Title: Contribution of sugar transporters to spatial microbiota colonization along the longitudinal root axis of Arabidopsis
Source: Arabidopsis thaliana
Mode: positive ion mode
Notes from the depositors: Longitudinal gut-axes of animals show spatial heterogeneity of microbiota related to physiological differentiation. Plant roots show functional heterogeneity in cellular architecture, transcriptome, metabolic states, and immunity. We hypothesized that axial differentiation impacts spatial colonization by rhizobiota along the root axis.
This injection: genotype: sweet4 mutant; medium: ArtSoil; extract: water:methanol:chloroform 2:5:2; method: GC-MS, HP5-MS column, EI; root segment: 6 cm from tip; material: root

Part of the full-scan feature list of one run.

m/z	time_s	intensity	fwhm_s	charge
219.1	507	4.9e3	1	1
234.1	507	3.3e3	1	1
158.0	507	1.9e3	2	-
188.0	507	1.5e3	1	-
70.1	507	7.2e3	3	-
140.1	507	2.6e3	2	-
99.1	507	9.3e3	2	-
84.1	507	8.7e3	2	-
141.1	507	7.1e3	2	-
155.2	507	5.0e3	2	-
97.1	507	3.4e3	2	-
154.1	507	1.9e3	1	-
98.0	507	3.5e3	5	-
67.0	507	2.6e3	3	-
111.0	507	1.4e3	3	-
183.1	507	1.4e3	2	-
157.0	508	1.7e3	2	-
173.0	508	1.6e3	1	-
228.1	509	5.5e3	1	1
125.0	510	2.9e3	2	-
211.1	510	2.8e3	2	1
265.0	510	1.5e3	2	1
171.1	510	4.1e3	2	-
205.0	510	1.6e3	2	-
102.0	511	2.2e3	2	-
186.0	511	2.1e3	1	-
101.0	514	3.6e3	2	-
102.0	514	2.8e3	2	-
188.0	514	2.2e3	1	-
263.1	514	2.1e3	1	-
133.0	514	1.1e4	2	-
262.1	514	6.7e3	2	-
114.0	514	3.8e3	1	-
87.0	514	3.4e3	2	-
172.0	514	3.3e3	1	-
144.0	514	1.7e3	2	-
89.0	514	1.6e3	3	-
189.0	515	2.4e3	2	-
259.0	515	4.3e3	1	1
136.0	515	1.5e3	2	-
271.0	515	1.4e3	2	-
180.0	515	2.3e3	2	-
169.1	515	1.7e3	3	-
201.1	517	2.7e3	1	1
232.1	517	3.9e3	1	1
142.0	517	1.5e3	2	-
260.1	517	1.5e3	2	-
84.1	518	1.1e4	2	-
155.1	518	8.7e3	1	-
112.1	518	5.0e3	2	-
97.0	518	3.0e3	3	-
111.1	518	2.9e3	2	-
68.1	518	2.4e3	2	-
141.1	518	2.0e3	2	-
125.0	518	1.4e3	2	-
70.1	519	1.3e4	2	-
126.1	519	1.0e4	3	-
173.0	519	7.3e3	1	-
156.1	519	5.7e3	1	-
128.0	519	5.4e3	2	-
83.1	519	5.2e3	2	-
169.1	519	3.5e3	3	-
98.1	519	3.3e3	3	-
82.0	519	2.5e3	2	-
101.0	519	9.7e3	2	-
217.1	519	8.4e3	2	-
293.1	519	5.6e3	1	1
88.0	519	3.4e3	2	-
174.0	519	2.0e3	2	-
95.0	519	1.5e3	3	-
171.0	519	1.4e3	2	-
116.0	519	1.2e4	2	-
89.0	519	1.2e4	2	-
120.0	519	1.1e4	2	-
175.0	519	1.0e4	2	-
373.1	519	7.2e3	2	1
102.0	519	5.7e3	2	-
224.1	519	5.2e3	2	-
237.0	519	3.9e3	2	-
108.9	519	3.1e3	2	-
96.0	519	2.9e3	2	-
295.1	519	2.5e3	1	-
92.0	519	1.7e3	2	-
157.0	519	1.4e3	3	-
145.0	520	1.2e4	2	-
239.1	520	1.2e4	2	1
176.0	520	6.9e3	2	-
91.0	520	6.6e3	2	-
297.1	520	6.5e3	1	-
287.0	520	6.4e3	2	1
387.1	520	4.9e3	1	-
106.0	520	4.5e3	2	-
89.8	520	4.4e3	2	-
143.0	520	3.3e3	2	-
252.0	520	3.1e3	2	-
93.0	520	2.8e3	2	-
162.0	520	2.3e3	2	-
388.1	520	2.2e3	1	-
311.0	520	2.1e3	1	-
80.9	520	1.7e3	3	-
184.9	520	1.6e3	3	-
237.9	520	1.4e3	1	-
161.0	520	9.4e3	2	-
215.1	520	2.1e3	2	-
281.0	520	1.8e3	2	-
359.0	520	1.6e3	2	1
312.0	520	1.6e3	1	-
108.0	520	2.1e3	2	-
280.0	521	1.6e3	1	-
224.0	522	5.1e3	2	-
254.1	522	3.6e3	2	-
238.0	522	3.3e3	2	-
286.0	523	5.2e3	1	1
144.0	523	3.1e3	2	-
99.1	524	4.3e3	2	-
129.0	524	3.2e3	2	-
101.0	524	3.1e3	2	-
116.0	524	2.4e3	2	-
173.0	524	6.4e3	2	1
155.0	525	6.7e3	2	-
164.9	525	1.6e3	2	-
181.0	525	9.2e3	1	1
171.0	525	3.0e3	2	-
162.9	525	3.0e3	2	1
136.9	525	2.8e3	1	1
228.0	527	1.4e3	1	-
265.0	527	1.7e3	2	-
211.1	527	5.9e3	2	1
68.0	527	2.9e3	2	-
236.0	527	2.1e3	2	1
280.0	527	1.9e3	2	-
195.0	527	1.7e3	1	-
112.1	527	2.9e3	2	-
113.1	528	3.8e3	3	-
111.1	528	1.8e3	2	-
152.9	528	1.5e3	1	-
183.0	528	1.3e4	1	-
341.0	528	2.8e3	2	1
231.0	529	4.6e3	1	1
106.0	530	8.3e3	2	-
195.0	530	1.6e3	2	-
173.0	531	1.4e3	2	-
129.0	532	2.0e3	3	-
219.1	532	1.2e4	1	-
132.0	532	4.6e3	2	-
220.1	532	4.0e3	1	-
101.0	532	2.2e3	4	-
221.0	532	1.8e3	2	1
114.0	532	1.5e3	2	-
260.1	532	1.4e3	1	-
170.1	532	1.5e3	2	-
100.0	534	6.5e3	3	-
116.1	534	3.8e3	2	-
157.0	534	1.5e3	2	-
232.1	534	1.2e4	2	1
216.1	534	6.9e3	2	-
143.0	534	4.3e3	3	-
217.0	534	2.3e3	2	-
108.5	534	2.1e3	2	-
68.0	534	1.9e3	2	-
144.0	534	1.5e3	3	-
341.0	536	2.4e3	2	1
156.1	536	3.3e3	2	-
160.0	536	2.0e3	2	-
71.1	536	1.0e4	2	-
155.1	536	2.3e3	2	-
85.1	536	1.2e4	2	-
84.1	536	5.3e3	2	-
141.1	536	2.9e3	2	-
99.1	537	3.0e3	2	-
203.0	540	2.0e3	1	-
201.1	540	1.7e3	2	-
117.0	540	8.7e3	2	-
256.0	540	3.4e3	2	1
162.0	540	3.2e3	2	-
185.0	540	1.4e3	2	-
112.0	540	4.8e3	2	-
86.0	541	7.0e3	2	-
100.0	541	4.4e3	2	-
276.1	541	3.5e3	2	1
250.0	542	2.0e3	1	1
133.0	542	8.9e3	2	-
249.1	542	5.2e3	2	-
101.0	542	1.6e3	4	-
116.0	542	4.9e3	2	-
61.0	542	2.6e3	2	-
145.0	542	2.2e3	2	-
143.0	542	1.7e3	3	-
217.0	542	1.6e3	4	-
172.0	542	1.1e4	1	-
129.0	542	7.7e3	1	-
173.0	542	7.1e3	1	-
218.0	542	3.5e3	2	1
262.0	542	2.0e3	1	-
119.0	542	1.7e3	4	-
156.1	543	2.5e3	2	-
109.0	543	1.9e3	2	-
111.0	543	1.6e3	2	-
183.0	543	3.3e3	2	-
68.0	543	1.8e3	2	-
